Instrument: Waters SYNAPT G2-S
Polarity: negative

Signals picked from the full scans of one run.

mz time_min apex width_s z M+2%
255.235 8.97 2.1e2 2 - -
284.265 8.98 1.8e2 2 - -
154.948 9.03 2.5e2 1 - -
516.284 9.07 2.5e2 3 - -
218.009 9.08 2.5e2 2 - -
255.233 9.09 4.2e2 2 - -
515.278 9.10 7.0e2 6 - -
232.977 9.10 1.9e2 1 - -
141.020 9.10 3.6e2 1 - -
516.283 9.19 2.1e2 2 - -
172.961 9.20 2.1e2 6 - -
516.272 9.21 3.1e2 3 - -
145.052 9.21 2.2e2 1 - -
154.949 9.22 2.4e2 1 - -
232.977 9.25 2.0e2 1 - -
255.234 9.30 3.5e2 1 - -
255.232 9.33 2.8e2 2 - -
516.274 9.34 4.0e2 2 - -
82.957 9.34 2.8e2 1 - -
154.949 9.35 1.9e2 1 - -
255.235 9.36 2.1e2 4 - -
82.957 9.39 2.3e2 2 - -
516.268 9.42 2.9e2 6 - -
283.264 9.43 3.9e2 5 - -
283.263 9.45 4.0e2 7 - -
255.232 9.46 5.4e2 1 - -
232.976 9.47 2.0e2 7 - -
516.268 9.51 3.9e2 1 - -
232.926 9.52 2.9e2 1 - -
283.268 9.52 2.6e2 4 - -
255.237 9.52 1.9e2 2 - -
517.280 9.55 2.5e2 2 - -
154.949 9.56 2.5e2 2 - -
218.009 9.58 3.0e2 1 - -
516.283 9.59 4.5e2 2 - -
596.275 9.63 2.5e2 4 - -
283.264 9.63 5.5e2 1 - -
172.960 9.65 2.0e2 1 - -
516.276 9.66 8.1e2 7 - -
183.069 9.66 2.0e2 2 - -
141.020 9.66 2.9e2 6 - -
218.008 9.70 2.0e2 3 - -
255.235 9.74 2.4e2 3 - -
596.279 9.74 2.6e2 5 1 -
232.977 9.75 2.9e2 2 - -
172.960 9.75 2.9e2 1 - -
516.287 9.75 4.6e2 1 - -
517.280 9.76 2.5e2 2 - -
572.234 9.76 2.3e2 4 - -
516.274 9.77 7.4e2 8 - -
515.280 9.80 2.8e3 45 - -
232.978 9.85 1.8e2 1 - -
283.264 9.86 5.1e2 3 - -
82.958 9.87 2.7e2 2 - -
596.275 9.90 2.0e2 5 - -
172.960 9.90 2.8e2 2 - -
154.950 9.91 1.9e2 4 - -
516.284 9.96 9.8e2 4 - -
516.277 9.96 9.9e2 10 - -
284.268 9.97 2.0e2 5 - -
514.276 9.98 9.6e3 51 - -
255.233 9.99 2.6e2 2 - -
232.978 9.99 2.1e2 3 - -
596.275 10.06 2.9e2 1 - -
516.271 10.09 4.6e2 1 - -
201.029 10.09 2.1e2 2 - -
516.269 10.13 3.4e2 4 - -
82.957 10.14 2.0e2 8 - -
517.277 10.15 2.5e2 5 - -
141.020 10.20 3.6e2 2 - -
154.949 10.23 2.7e2 3 - -
218.007 10.23 1.9e2 3 - -
283.264 10.24 5.6e2 2 - -
255.234 10.25 2.8e2 7 - -
596.270 10.28 2.2e2 5 - -
255.234 10.31 2.8e2 2 - -
283.264 10.32 4.4e2 3 - -
217.005 10.35 1.7e3 69 - -
516.266 10.35 2.6e2 2 - -
516.282 10.36 3.6e2 1 1 -
516.267 10.45 1.9e2 2 - -
232.976 10.47 2.2e2 1 - -
516.280 10.47 3.8e2 2 - -
172.961 10.47 3.4e2 1 - -
232.925 10.47 1.9e2 1 - -
516.271 10.50 2.6e2 2 - -
283.264 10.55 4.9e2 7 - -
516.279 10.55 3.6e2 3 - -
232.926 10.56 1.9e2 5 - -
116.975 10.58 2.1e2 2 - -
516.273 10.59 2.7e2 5 1 -
255.233 10.62 3.3e2 5 - -
284.270 10.64 2.3e2 1 - -
172.961 10.64 2.4e2 1 - -
255.234 10.66 2.6e2 1 - -
283.265 10.68 4.6e2 3 - -
232.927 10.69 2.0e2 4 - -
172.961 10.71 2.7e2 2 - -
59.017 10.73 1.9e2 3 - -
255.236 10.77 1.9e2 4 - -
